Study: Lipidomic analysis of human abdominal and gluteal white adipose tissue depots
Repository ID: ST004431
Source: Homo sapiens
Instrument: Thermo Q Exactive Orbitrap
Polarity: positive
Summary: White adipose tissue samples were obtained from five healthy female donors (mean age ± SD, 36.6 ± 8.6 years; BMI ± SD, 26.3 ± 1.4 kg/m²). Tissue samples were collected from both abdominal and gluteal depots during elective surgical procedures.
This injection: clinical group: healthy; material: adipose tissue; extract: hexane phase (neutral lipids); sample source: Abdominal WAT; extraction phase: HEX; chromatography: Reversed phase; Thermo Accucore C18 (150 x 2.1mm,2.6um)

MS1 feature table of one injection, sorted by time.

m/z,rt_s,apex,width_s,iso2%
834.615,187,6.6e4,125,-
646.454,187,5.5e4,80,-
767.660,187,5.0e4,40,-
668.468,187,5.0e4,35,-
624.944,187,4.9e4,48,-
464.359,190,1.1e6,560,-
380.338,190,4.0e5,16,-
363.311,190,1.9e5,16,-
530.370,190,1.3e5,13,-
311.257,190,1.1e5,472,-
602.931,190,6.7e4,80,-
456.231,190,6.6e4,13,-
312.363,193,4.5e5,536,-
306.301,193,5.9e4,51,-
252.051,193,4.6e4,43,-
429.123,193,4.5e4,77,-
358.295,193,4.4e4,38,-
400.255,193,3.8e4,56,-
284.332,195,8.9e5,216,-
516.391,195,6.6e5,13,-
482.406,195,6.2e5,224,-
336.311,195,4.8e5,16,-
319.285,195,4.6e5,16,-
456.333,195,1.6e5,19,-
491.113,195,7.9e4,179,-
703.541,195,6.3e4,147,-
872.772,195,5.6e4,201,-
352.321,198,1.2e5,13,-
376.270,198,9.2e4,19,-
374.303,198,6.9e4,11,-
586.542,198,4.6e4,48,-
532.352,198,4.2e4,21,-
508.369,198,4.1e4,11,-
742.501,201,1.5e6,11,-
313.366,201,1.0e5,488,-
659.514,201,8.0e4,165,-
304.896,201,7.4e4,214,-
747.567,201,5.1e4,107,-
258.207,201,4.2e4,21,-
275.259,203,3.7e5,13,-
728.489,203,2.2e5,11,-
412.306,203,1.5e5,14,-
292.285,203,9.0e4,11,-
320.316,203,6.9e4,27,-
369.385,203,6.2e4,48,-
548.347,203,5.5e4,96,-
399.359,203,4.6e4,56,-
462.345,203,4.5e4,38,-
338.342,203,4.5e4,32,-
702.495,206,1.3e6,14,-
438.380,206,7.4e5,131,-
472.364,206,6.4e5,14,-
315.233,206,5.0e5,8,-
267.123,206,2.2e5,14,-
721.390,206,2.2e5,14,-
330.337,206,2.0e5,192,-
285.335,206,1.8e5,214,-
323.186,206,1.3e5,11,-
378.322,206,1.2e5,11,-
580.918,206,7.6e4,107,-
426.325,206,5.4e4,75,-
505.129,206,4.7e4,40,-
385.813,206,3.7e4,32,-
448.340,209,8.2e4,147,-
385.379,209,5.2e4,46,-
398.174,209,4.2e4,32,-
337.235,212,1.4e6,11,-
360.311,212,8.5e5,11,-
332.280,212,3.8e5,13,-
615.487,214,9.7e4,120,-
470.853,214,6.8e4,102,-
428.338,217,6.1e5,11,-
368.280,217,1.0e5,11,-
394.354,220,5.7e5,117,-
485.362,220,1.4e5,11,-
430.390,222,1.7e5,43,-
328.358,222,9.0e4,453,-
336.129,222,4.7e4,78,-
901.806,222,4.0e4,27,-
440.411,225,1.3e6,16,-
357.312,225,2.5e5,11,-
377.327,225,1.3e5,224,-
654.333,228,6.5e5,155,10
637.306,228,1.8e5,176,-
345.264,230,5.3e4,27,-
891.785,230,4.9e4,32,-
425.231,233,1.3e6,11,-
271.191,233,1.3e6,11,-
384.312,233,3.1e5,11,-
418.317,233,2.2e5,11,-
353.342,233,1.9e5,19,-
398.400,233,1.2e5,11,-
375.323,236,3.4e5,137,-
350.327,236,3.2e5,128,-
429.262,236,7.9e4,99,-
370.369,236,7.6e4,11,-
256.264,238,2.3e5,19,-
372.167,238,6.1e4,136,-
624.461,238,5.7e4,24,-
399.179,241,5.7e5,475,-
